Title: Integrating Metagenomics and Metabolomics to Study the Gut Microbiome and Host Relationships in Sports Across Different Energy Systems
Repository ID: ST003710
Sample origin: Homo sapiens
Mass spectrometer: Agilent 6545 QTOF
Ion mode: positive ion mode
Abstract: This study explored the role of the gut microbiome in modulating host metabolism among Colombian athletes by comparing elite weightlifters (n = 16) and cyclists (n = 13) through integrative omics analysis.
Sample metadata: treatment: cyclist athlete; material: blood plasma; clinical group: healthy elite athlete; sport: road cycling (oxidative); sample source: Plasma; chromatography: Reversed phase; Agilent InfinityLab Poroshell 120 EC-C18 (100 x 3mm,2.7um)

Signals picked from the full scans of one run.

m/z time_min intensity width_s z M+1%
500.361 12.44 5.5e3 5 2 38
716.431 12.44 1.9e3 4 - -
632.263 12.44 1.9e3 5 - -
491.850 12.44 1.5e3 7 - -
570.353 12.46 4.5e3 4 - -
478.348 12.46 4.4e3 10 2 74
355.070 12.46 3.2e3 5 - -
281.051 12.46 3.1e3 5 - -
371.102 12.46 2.6e3 5 - -
259.113 12.46 2.4e3 3 - -
880.492 12.46 1.3e3 12 - -
506.361 12.48 6.8e3 6 1 35
469.836 12.48 3.0e3 6 2 60
447.822 12.49 4.5e3 5 2 44
478.343 12.49 2.2e3 9 - -
443.205 12.51 5.1e3 5 1 20
459.180 12.51 3.5e3 7 1 26
319.285 12.51 3.5e3 7 1 31
341.266 12.51 3.4e3 5 - -
456.337 12.51 3.1e3 5 - -
421.225 12.51 2.9e3 6 - -
894.636 12.51 1.5e3 9 1 71
298.367 12.51 1.4e3 12 - -
786.656 12.53 3.7e3 5 - -
850.611 12.53 3.4e3 6 1 47
425.810 12.53 3.4e3 6 2 52
548.334 12.53 3.3e3 5 - -
273.186 12.53 3.0e3 4 - -
434.322 12.53 1.7e3 8 - -
568.429 12.53 1.6e3 28 - -
279.232 12.54 2.9e3 8 - -
55.935 12.54 1.3e3 34 - -
149.045 12.56 7.1e3 5 - -
297.083 12.56 6.2e3 5 - -
411.094 12.56 4.6e3 7 - -
207.032 12.56 4.4e3 5 - -
282.052 12.56 4.1e3 4 - -
209.011 12.56 2.9e3 4 - -
298.083 12.56 2.2e3 4 - -
221.189 12.56 1.3e3 15 - -
464.314 12.58 1.5e3 5 - -
324.363 12.59 3.7e3 8 - -
222.113 12.59 1.6e3 79 - -
338.362 12.59 1.4e3 7 - -
112.100 12.61 1.2e3 20 - -
93.034 12.63 8.5e3 4 - -
548.372 12.63 7.4e3 5 - -
139.002 12.63 6.2e3 4 - -
769.558 12.63 3.0e3 8 - -
68.998 12.63 2.2e3 6 - -
150.050 12.63 2.0e3 4 - -
399.178 12.63 2.0e3 8 - -
157.013 12.63 1.9e3 5 - -
798.601 12.63 1.8e3 6 - -
287.150 12.63 1.7e3 4 - -
301.158 12.63 1.6e3 5 - -
496.415 12.63 1.4e3 8 - -
118.098 12.63 1.2e3 52 - -
729.591 12.64 8.5e3 4 1 45
772.586 12.64 8.4e3 5 1 47
496.376 12.64 8.2e3 5 1 32
796.618 12.64 7.8e3 6 1 42
360.363 12.64 7.2e3 5 1 25
689.560 12.64 6.6e3 5 1 37
757.622 12.64 6.4e3 4 - -
191.143 12.64 6.2e3 6 - -
834.601 12.64 6.0e3 5 1 57
306.092 12.64 5.6e3 4 - -
792.589 12.64 5.6e3 7 1 61
598.387 12.64 5.6e3 4 - -
705.589 12.64 5.5e3 4 1 39
813.683 12.64 5.4e3 5 1 48
746.571 12.64 5.1e3 5 1 40
742.574 12.64 4.8e3 6 - -
731.606 12.64 4.4e3 5 1 67
836.614 12.64 4.2e3 5 1 42
746.604 12.64 3.9e3 7 - -
715.577 12.64 3.7e3 6 1 54
291.068 12.64 3.6e3 4 - -
772.616 12.64 3.6e3 7 1 47
809.645 12.64 3.6e3 6 - -
719.569 12.64 3.5e3 5 - -
701.560 12.64 3.4e3 5 1 57
774.599 12.64 3.4e3 5 - -
497.343 12.64 3.4e3 5 - -
687.545 12.64 3.3e3 5 - -
734.569 12.64 3.1e3 4 - -
302.020 12.64 3.0e3 53 - -
730.540 12.64 2.8e3 6 1 55
720.585 12.64 2.4e3 5 - -
125.000 12.64 2.4e3 6 - -
791.578 12.64 2.1e3 10 - -
706.540 12.64 2.0e3 6 - -
799.667 12.64 2.0e3 4 - -
165.091 12.64 1.9e3 7 - -
819.609 12.64 1.9e3 4 - -
750.543 12.64 1.5e3 13 - -
717.588 12.64 1.3e3 9 - -
822.637 12.64 1.2e3 6 - -
506.362 12.66 4.7e3 5 - -
355.285 12.66 4.4e3 5 - -
161.096 12.66 2.4e3 14 - -
820.617 12.66 1.9e3 6 - -
221.153 12.66 1.5e3 13 - -
315.196 12.66 1.5e3 9 - -
395.278 12.68 2.7e3 6 - -
301.217 12.68 2.1e3 4 - -
149.047 12.69 3.6e3 10 - -
149.059 12.69 2.2e3 14 - -
209.154 12.69 2.0e3 6 - -
613.453 12.69 1.9e3 4 - -
568.387 12.69 1.4e3 14 - -
658.474 12.69 1.2e3 4 - -
372.348 12.71 2.2e3 4 - -
150.113 12.71 1.2e3 32 - -
546.373 12.73 2.4e3 8 2 50
515.850 12.73 1.4e3 9 - -
385.293 12.74 7.4e3 6 1 39
363.312 12.74 6.6e3 7 1 29
524.367 12.74 5.4e3 6 2 35
503.205 12.74 3.8e3 6 - -
380.338 12.74 2.9e3 5 1 29
569.428 12.74 2.8e3 5 1 47
537.376 12.74 2.3e3 9 - -
460.293 12.74 1.6e3 9 - -
401.267 12.74 1.4e3 5 - -
133.101 12.74 1.4e3 42 - -
158.154 12.74 1.4e3 36 - -
487.232 12.76 5.3e3 7 1 28
502.347 12.76 4.4e3 8 2 49
465.250 12.76 3.9e3 7 - -
525.400 12.76 3.3e3 8 - -
119.086 12.76 2.4e3 14 - -
503.353 12.76 2.2e3 10 - -
346.009 12.76 1.7e3 56 - -
228.233 12.77 2.4e3 4 - -
493.835 12.77 1.7e3 9 - -
141.114 12.77 1.6e3 20 - -
481.375 12.79 4.1e3 6 - -
122.054 12.79 1.8e3 25 - -
177.113 12.79 1.6e3 28 - -
885.502 12.79 1.3e3 33 - -
536.372 12.81 5.9e3 9 - -
480.336 12.81 5.1e3 7 2 55
471.822 12.81 2.3e3 8 2 94
135.080 12.81 2.0e3 7 - -
942.636 12.81 1.6e3 9 1 51
780.600 12.81 1.6e3 7 - -
526.400 12.81 1.3e3 6 - -
437.348 12.82 5.9e3 6 1 29
305.269 12.82 4.6e3 5 - -
395.277 12.82 4.5e3 4 - -
89.060 12.82 2.8e3 10 - -
881.483 12.82 1.7e3 16 - -
341.305 12.84 7.2e3 5 - -
311.295 12.84 4.7e3 6 - -
898.610 12.84 4.5e3 8 1 49
496.377 12.84 4.4e3 6 1 41
458.322 12.84 3.9e3 6 2 62
449.808 12.84 2.6e3 10 2 69
195.122 12.84 2.0e3 15 - -
482.365 12.84 2.0e3 5 - -
327.252 12.84 1.9e3 7 - -
105.070 12.84 1.9e3 17 - -
247.207 12.84 1.5e3 7 - -
366.321 12.84 1.5e3 5 - -
71.086 12.84 1.4e3 9 - -
263.237 12.84 1.4e3 19 - -
415.304 12.84 1.4e3 5 - -
105.935 12.84 1.3e3 23 - -
772.470 12.84 1.3e3 5 - -
227.200 12.84 1.3e3 13 - -
406.330 12.86 1.3e3 36 - -
101.948 12.87 1.5e3 31 - -
531.257 12.89 3.2e3 9 1 42
427.390 12.89 2.8e3 4 - -
881.496 12.89 1.4e3 8 - -
866.522 12.89 1.4e3 15 - -
111.117 12.89 1.4e3 14 - -
429.319 12.91 6.2e3 9 1 32
424.364 12.91 5.5e3 7 1 27
547.232 12.91 2.2e3 6 - -
57.070 12.91 1.8e3 27 - -
445.294 12.91 1.4e3 8 - -
623.291 12.92 4.6e3 5 1 51
626.297 12.92 3.9e3 5 1 40
768.550 12.92 3.8e3 23 - -
407.337 12.92 3.1e3 8 1 39
606.286 12.92 2.8e3 6 - -
240.100 12.92 2.3e3 5 - -
607.292 12.92 2.2e3 6 - -
797.531 12.92 2.2e3 10 - -
616.268 12.92 2.0e3 5 - -
662.252 12.92 2.0e3 4 - -
504.321 12.92 1.9e3 4 - -
869.373 12.92 1.8e3 5 - -
833.351 12.92 1.7e3 4 - -
770.567 12.92 1.7e3 24 - -
618.265 12.92 1.6e3 4 - -
115.964 12.92 1.4e3 34 - -
